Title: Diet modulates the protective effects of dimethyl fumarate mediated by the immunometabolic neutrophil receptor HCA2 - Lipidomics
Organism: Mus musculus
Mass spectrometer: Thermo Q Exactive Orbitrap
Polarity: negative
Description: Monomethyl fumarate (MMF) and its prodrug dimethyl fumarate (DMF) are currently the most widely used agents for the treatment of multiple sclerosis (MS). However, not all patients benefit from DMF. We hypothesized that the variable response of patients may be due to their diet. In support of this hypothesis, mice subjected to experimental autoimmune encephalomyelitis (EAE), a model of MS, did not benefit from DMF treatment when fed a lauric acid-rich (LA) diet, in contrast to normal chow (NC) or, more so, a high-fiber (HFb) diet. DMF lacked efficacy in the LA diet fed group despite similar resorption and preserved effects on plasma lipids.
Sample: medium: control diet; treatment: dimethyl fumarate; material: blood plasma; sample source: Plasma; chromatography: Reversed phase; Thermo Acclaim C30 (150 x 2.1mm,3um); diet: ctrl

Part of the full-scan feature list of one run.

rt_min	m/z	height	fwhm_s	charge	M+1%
15.53	908.6798	4.2e4	13	-	-
15.53	1046.6344	4.0e4	15	1	82
15.53	1005.6205	3.6e4	12	1	79
15.53	1055.6248	3.5e4	14	-	-
15.53	1876.3261	3.4e4	15	-	-
15.56	927.6771	5.8e5	19	1	46
15.56	995.6644	3.3e5	19	1	43
15.56	1063.6518	2.4e5	19	1	52
15.56	1199.6268	1.5e5	16	1	44
15.56	1401.5772	1.4e5	19	1	68
15.56	1267.6135	1.1e5	22	1	48
15.56	1537.5540	9.7e4	19	1	56
15.56	1279.6193	8.0e4	32	-	-
15.56	1415.5972	6.5e4	30	1	55
15.56	1255.5710	6.2e4	22	-	-
15.56	1323.5604	4.9e4	28	-	-
15.56	1391.5484	4.8e4	28	1	68
15.56	1418.5677	3.9e4	11	-	-
15.56	1874.3106	3.8e4	9	-	-
15.56	1551.5686	3.8e4	30	1	84
15.56	850.5621	3.8e4	53	-	-
15.56	1459.5383	3.5e4	16	-	-
15.56	1351.5841	3.4e4	8	-	-
15.60	1161.7391	6.8e4	22	1	75
15.60	1146.6137	6.6e4	19	-	-
15.60	1483.5833	4.8e4	30	-	-
15.60	1123.6114	4.7e4	15	-	-
15.60	1187.7547	4.4e4	17	-	-
15.60	1327.5709	3.5e4	16	-	-
15.60	1325.5655	3.5e4	28	-	-
15.62	957.7433	1.4e5	27	1	83
15.62	944.6764	9.1e4	15	-	-
15.62	895.6656	4.4e4	27	-	-
15.62	527.7713	4.1e4	11	-	-
15.62	1283.5977	3.9e4	24	-	-
15.62	1463.5445	3.5e4	10	-	-
15.65	792.5935	1.9e5	9	1	45
15.65	1564.9107	1.3e5	11	1	91
15.65	663.3493	9.2e4	9	1	32
15.65	673.3783	9.1e4	9	-	-
15.65	652.6259	6.2e4	11	-	-
15.65	1633.9012	4.9e4	11	-	-
15.65	860.5817	3.5e4	7	-	-
15.68	1383.8764	1.0e5	11	1	74
15.68	832.6220	7.7e4	11	-	-
15.68	822.6030	7.6e4	10	1	44
15.68	640.5913	7.4e4	11	-	-
15.68	932.6042	5.2e4	10	1	63
15.68	1451.8641	5.1e4	11	1	71
15.68	842.6316	4.6e4	17	-	-
15.68	605.8898	4.1e4	34	-	-
15.68	594.5851	4.0e4	9	-	-
15.68	1484.5850	3.5e4	24	-	-
15.71	700.6048	3.4e5	13	-	-
15.71	864.6156	2.4e5	12	1	50
15.71	727.6240	2.4e5	13	1	43
15.71	1007.6709	2.0e5	17	1	54
15.71	1211.6335	1.1e5	30	1	52
15.71	1347.6069	9.0e4	28	1	47
15.71	754.6604	8.5e4	13	1	44
15.71	1022.6341	7.0e4	17	1	46
15.71	1280.6223	4.7e4	34	-	-
15.71	1004.7289	4.5e4	10	1	67
15.74	886.6581	6.0e5	17	1	53
15.74	939.6834	3.4e5	15	1	59
15.74	752.5632	2.0e5	10	1	55
15.74	811.6717	1.6e5	15	-	-
15.74	1075.6584	1.4e5	20	1	67
15.74	637.5917	1.4e5	12	-	-
15.74	1143.6456	1.3e5	28	1	62
15.74	970.7321	1.2e5	10	1	47
15.74	726.5478	1.1e5	10	1	45
15.74	654.5831	7.1e4	10	1	33
15.74	1039.7255	6.9e4	10	1	50
15.74	990.7502	6.6e4	10	1	53
15.74	591.5864	5.7e4	10	-	-
15.74	703.6080	5.1e4	15	-	-
15.74	944.7182	4.7e4	8	-	-
15.74	1090.6212	4.5e4	15	1	71
15.74	778.6209	4.2e4	12	-	-
15.74	1209.8259	4.0e4	10	1	68
15.78	782.6106	4.8e5	13	1	47
15.78	854.6772	4.7e5	12	1	58
15.78	833.6786	4.3e5	17	1	52
15.78	678.6079	2.4e5	12	1	43
15.78	808.6708	2.0e5	10	1	54
15.78	632.6015	1.7e5	12	1	44
15.78	1036.7568	1.5e5	10	1	58
15.78	954.6465	1.0e5	15	1	68
15.78	901.6661	9.9e4	17	1	38
15.78	850.5990	9.1e4	13	1	51
15.78	668.5788	7.6e4	8	-	-
15.78	744.5947	7.2e4	13	1	54
15.78	922.6606	7.0e4	10	-	-
15.78	773.6558	5.7e4	17	1	53
15.78	1104.7435	5.4e4	12	1	63
15.78	918.5891	5.3e4	12	-	-
15.78	498.7860	5.3e4	18	-	-
15.78	512.8017	5.0e4	19	-	-
15.78	352.8545	4.8e4	13	-	-
